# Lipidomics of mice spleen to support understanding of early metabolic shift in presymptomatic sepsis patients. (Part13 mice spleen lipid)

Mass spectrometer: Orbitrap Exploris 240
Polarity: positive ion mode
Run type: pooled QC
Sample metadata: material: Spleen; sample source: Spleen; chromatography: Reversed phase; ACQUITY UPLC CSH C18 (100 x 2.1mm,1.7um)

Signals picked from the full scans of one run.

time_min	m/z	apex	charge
4.59	896.165	9.2e5	1
4.60	554.442	5.4e6	1
4.60	778.210	2.1e6	1
4.60	834.273	1.3e6	1
4.60	658.439	1.2e6	1
4.62	783.166	1.5e6	-
4.62	784.167	1.2e6	1
4.63	743.174	3.4e6	1
4.63	490.232	2.9e6	1
4.63	806.243	1.8e6	1
4.63	653.124	1.5e6	1
4.63	820.259	9.4e5	1
4.63	799.140	9.0e5	1
4.63	554.175	7.8e5	1
4.64	855.229	5.6e5	1
4.69	927.249	1.0e6	-
4.70	580.228	2.5e6	1
4.70	579.105	1.6e6	1
4.70	536.169	1.4e6	-
4.70	573.126	1.1e6	-
4.70	928.249	1.0e6	-
4.71	535.170	2.1e6	-
4.71	239.095	1.4e6	-
4.73	821.282	6.5e6	1
4.73	791.249	3.6e6	-
4.73	837.291	2.6e6	-
4.74	521.136	3.9e6	-
4.74	315.093	2.5e6	-
4.75	519.139	7.4e6	-
4.75	308.026	4.0e6	-
4.75	248.059	4.0e6	-
4.75	227.022	3.9e6	-
4.75	761.210	3.6e6	1
4.75	281.051	3.5e6	-
4.75	415.037	2.5e6	-
4.76	285.010	7.5e6	-
4.76	447.117	7.2e6	-
4.76	297.082	6.6e6	-
4.76	790.248	5.2e6	-
4.76	802.246	4.2e6	-
4.76	341.018	3.0e6	-
4.76	227.450	2.8e6	-
4.77	827.244	3.3e6	-
4.78	792.247	2.5e6	-
4.78	520.140	2.2e6	-
4.80	793.248	2.4e6	-
4.81	667.176	1.8e6	-
4.83	613.164	2.7e6	-
4.84	838.560	1.9e6	1
4.84	927.250	1.3e6	-
4.84	821.240	1.1e6	-
4.84	969.260	5.3e5	-
4.85	557.152	8.0e5	-
4.85	558.152	5.4e5	-
4.85	580.228	5.3e5	-
4.86	912.197	3.5e6	1
4.86	573.126	1.7e6	1
4.86	752.623	1.2e6	-
4.86	828.553	6.4e5	-
4.86	374.099	6.3e5	-
4.86	358.068	5.6e5	-
4.87	629.196	2.4e6	-
4.87	630.194	1.9e6	-
4.87	376.313	1.5e6	2
4.87	448.118	7.7e5	-
4.89	751.619	2.2e6	-
4.89	672.242	9.7e5	1
4.89	822.239	6.8e5	-
4.90	706.210	1.2e6	-
4.90	928.249	6.7e5	-
4.91	819.241	1.9e6	-
4.91	822.147	6.5e5	-
4.91	829.108	5.8e5	-
4.92	788.196	1.9e6	1
4.92	758.276	9.1e5	-
4.93	783.110	4.0e6	1
4.93	804.227	1.9e6	1
4.93	864.574	9.4e5	1
4.95	801.161	2.3e6	1
4.95	752.546	8.9e5	-
4.95	631.194	6.5e5	-
4.95	707.169	5.2e5	-
4.96	731.246	9.3e5	1
4.96	430.653	5.4e5	3
4.96	787.107	5.4e5	-
4.97	730.245	1.2e6	-
4.97	696.484	7.0e5	1
4.97	555.176	6.9e5	-
4.98	645.476	1.0e6	2
4.99	614.162	1.7e6	1
5.00	595.136	8.2e5	-
5.01	503.108	6.3e6	1
5.01	624.255	1.9e6	1
5.01	686.182	1.6e6	1
5.01	580.197	5.3e5	1
5.02	554.175	1.3e6	-
5.02	579.196	8.6e5	-
5.02	892.261	5.6e5	-
5.03	878.570	1.1e6	1
5.03	744.174	5.2e5	-
